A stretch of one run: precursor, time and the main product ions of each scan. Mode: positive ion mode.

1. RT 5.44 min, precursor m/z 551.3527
549.5052 / 4
551.3521 / 100

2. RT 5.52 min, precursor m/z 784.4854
184.0536 / 100
207.9784 / 8
302.0390 / 5
325.2000 / 5
439.2162 / 5
600.4853 / 4
782.5779 / 5
784.4887 / 54

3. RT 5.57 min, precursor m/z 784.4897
184.0541 / 100
207.9791 / 5
325.2010 / 8
438.1916 / 5
439.2009 / 8
440.2191 / 7
599.4940 / 5
781.5390 / 5
782.5753 / 11
784.4840 / 33

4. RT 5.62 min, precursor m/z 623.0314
331.9453 / 7
393.9640 / 13
413.9711 / 11
415.9659 / 12
455.9823 / 16
475.9898 / 17
477.9862 / 29
540.0041 / 77
558.0138 / 28
623.0308 / 100

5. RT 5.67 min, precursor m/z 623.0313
393.9637 / 15
413.9703 / 12
415.9659 / 12
455.9840 / 17
475.9887 / 18
477.9846 / 32
540.0032 / 84
541.0067 / 9
558.0145 / 27
623.0318 / 100

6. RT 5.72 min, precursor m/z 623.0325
331.9435 / 13
393.9641 / 21
413.9720 / 11
415.9645 / 14
455.9828 / 20
475.9904 / 20
477.9853 / 36
540.0034 / 92
558.0149 / 30
623.0310 / 100

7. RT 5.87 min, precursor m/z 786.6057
184.0539 / 100
185.0584 / 5
185.9724 / 3
315.1237 / 2
439.2329 / 3
741.4280 / 2
783.5641 / 3
784.4899 / 18
786.6052 / 7

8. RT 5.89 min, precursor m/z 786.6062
86.0668 / 3
124.9761 / 6
184.0541 / 100
185.0562 / 9
439.2239 / 4
440.2183 / 2
504.2439 / 3
599.5016 / 3
784.4893 / 21
784.5867 / 3

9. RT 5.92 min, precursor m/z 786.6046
86.0672 / 3
184.0534 / 100
185.0568 / 8
186.0608 / 2
439.2193 / 3
504.2386 / 3
784.1265 / 4
784.4913 / 16
784.5681 / 2
786.6078 / 8

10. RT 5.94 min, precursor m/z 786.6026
98.9575 / 3
184.0538 / 100
185.0587 / 4
439.2202 / 3
504.2393 / 4
589.4885 / 3
599.5064 / 4
783.5002 / 3
784.4896 / 21
786.6045 / 7

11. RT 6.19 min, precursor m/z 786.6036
184.0538 / 100
185.0585 / 5
207.9819 / 2
439.2139 / 3
505.2430 / 2
599.5042 / 6
600.5096 / 3
784.4929 / 16
786.6068 / 6

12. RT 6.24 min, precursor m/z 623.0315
393.9625 / 18
413.9710 / 11
415.9673 / 12
455.9837 / 16
475.9900 / 17
477.9850 / 37
540.0035 / 88
541.0060 / 12
558.0149 / 29
623.0323 / 100

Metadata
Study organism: Several mushrooms species
Mass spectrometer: impact HD
Sample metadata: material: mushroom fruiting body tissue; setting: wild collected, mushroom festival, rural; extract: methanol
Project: Mount Pisgah Mushrooms 2019 Samples
